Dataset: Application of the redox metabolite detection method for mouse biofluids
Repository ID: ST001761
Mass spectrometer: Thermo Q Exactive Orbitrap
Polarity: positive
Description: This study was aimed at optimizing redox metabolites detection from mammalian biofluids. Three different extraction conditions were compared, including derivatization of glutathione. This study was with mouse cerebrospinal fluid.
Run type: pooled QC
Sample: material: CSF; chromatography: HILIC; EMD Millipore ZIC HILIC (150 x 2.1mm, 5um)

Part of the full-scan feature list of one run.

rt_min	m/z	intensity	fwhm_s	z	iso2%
2.20	240.193	6.2e4	12	-	-
2.20	101.060	6.1e4	45	-	-
2.20	846.750	4.6e4	15	-	-
2.20	832.237	4.6e4	18	-	-
2.20	564.357	4.2e4	12	-	-
2.20	169.086	3.6e4	18	-	-
2.20	164.107	3.2e4	10	-	-
2.23	128.062	9.7e4	13	-	-
2.23	216.195	8.5e4	10	-	-
2.23	118.065	7.0e4	13	-	-
2.23	129.070	6.0e4	13	-	-
2.23	153.070	4.8e4	12	-	-
2.23	138.994	3.8e4	12	-	-
2.25	128.016	8.4e4	15	-	-
2.25	183.101	5.1e4	48	-	-
2.25	109.101	4.8e4	33	-	-
2.25	139.075	4.2e4	23	-	-
2.28	240.197	5.5e4	10	-	-
2.28	933.863	4.6e4	14	-	-
2.28	167.007	3.8e4	9	-	-
2.30	354.139	8.0e4	9	-	-
2.30	168.039	6.0e4	15	-	-
2.30	810.751	4.9e4	97	-	-
2.30	322.258	3.2e4	11	-	-
2.33	208.070	7.0e4	9	-	-
2.33	305.268	6.9e4	57	-	-
2.33	122.096	6.4e4	9	-	-
2.33	768.704	5.5e4	12	-	-
2.33	256.081	5.3e4	9	-	-
2.33	838.779	4.8e4	12	-	-
2.33	143.154	4.7e4	30	-	-
2.33	275.233	4.5e4	8	-	-
2.33	191.128	4.3e4	10	-	-
2.33	309.227	4.2e4	85	-	-
2.33	929.833	4.2e4	8	-	-
2.33	252.123	4.1e4	27	-	-
2.33	227.078	3.8e4	7	-	-
2.33	180.159	2.9e4	8	-	-
2.35	253.100	8.6e4	8	-	-
2.35	230.175	7.8e4	9	-	-
2.35	148.060	5.5e4	15	-	-
2.35	251.175	3.4e4	8	-	-
2.38	130.086	8.6e4	11	-	-
2.38	327.201	7.0e4	6	-	-
2.38	214.253	4.0e4	85	-	-
2.38	907.847	3.4e4	9	-	-
2.38	370.431	3.0e4	15	-	-
2.40	251.046	3.2e4	48	-	-
2.40	880.824	2.8e4	9	-	-
2.43	325.970	1.0e5	8	-	-
2.43	130.050	7.9e4	15	-	-
2.43	199.108	7.1e4	8	-	-
2.43	198.040	5.5e4	6	-	-
2.43	158.117	3.9e4	39	-	-
2.43	180.102	2.4e4	9	-	-
2.45	305.050	1.0e5	6	-	-
2.45	241.133	9.3e4	17	-	-
2.45	151.086	7.8e4	8	-	-
2.45	309.253	6.4e4	17	-	-
2.45	299.033	6.0e4	6	-	-
2.45	117.102	5.7e4	62	-	-
2.45	334.338	4.4e4	14	-	-
2.45	274.092	4.0e4	9	-	-
2.45	220.081	3.5e4	9	-	-
2.45	140.107	3.2e4	15	-	-
2.45	149.060	3.0e4	9	-	-
2.48	295.120	1.1e5	15	-	-
2.48	133.076	8.0e4	6	-	-
2.48	287.232	7.1e4	5	-	-
2.48	400.243	5.6e4	9	-	-
2.48	267.107	5.2e4	6	-	-
2.48	242.085	4.6e4	9	-	-
2.48	240.114	3.9e4	17	-	-
2.48	143.107	3.4e4	12	-	-
2.48	138.994	3.3e4	12	-	-
2.48	169.122	2.8e4	62	-	-
2.50	209.073	7.1e4	23	-	-
2.50	529.001	6.7e4	12	-	-
2.50	297.117	3.0e4	9	-	-
2.53	118.068	2.4e4	9	-	-
2.55	238.089	8.6e4	14	-	-
2.55	179.043	6.0e4	15	-	-
2.55	226.098	5.8e4	20	-	-
2.55	207.038	5.2e4	17	-	-
2.55	224.065	4.2e4	14	-	-
2.55	305.303	3.9e4	100	-	-
2.55	174.992	3.7e4	38	-	-
2.55	616.477	2.8e4	12	-	-
2.58	224.109	7.5e4	17	-	-
2.58	295.237	6.4e4	23	-	-
2.58	520.436	5.1e4	84	-	-
2.58	364.136	4.6e4	75	-	-
2.58	422.383	4.0e4	9	-	-
2.58	186.185	3.8e4	35	-	-
2.58	142.078	2.8e4	6	-	-
2.60	177.112	8.0e4	17	-	-
2.60	226.071	7.2e4	15	-	-
2.60	222.109	7.2e4	20	-	-
2.60	214.071	3.3e4	11	-	-
2.60	185.128	3.1e4	8	-	-
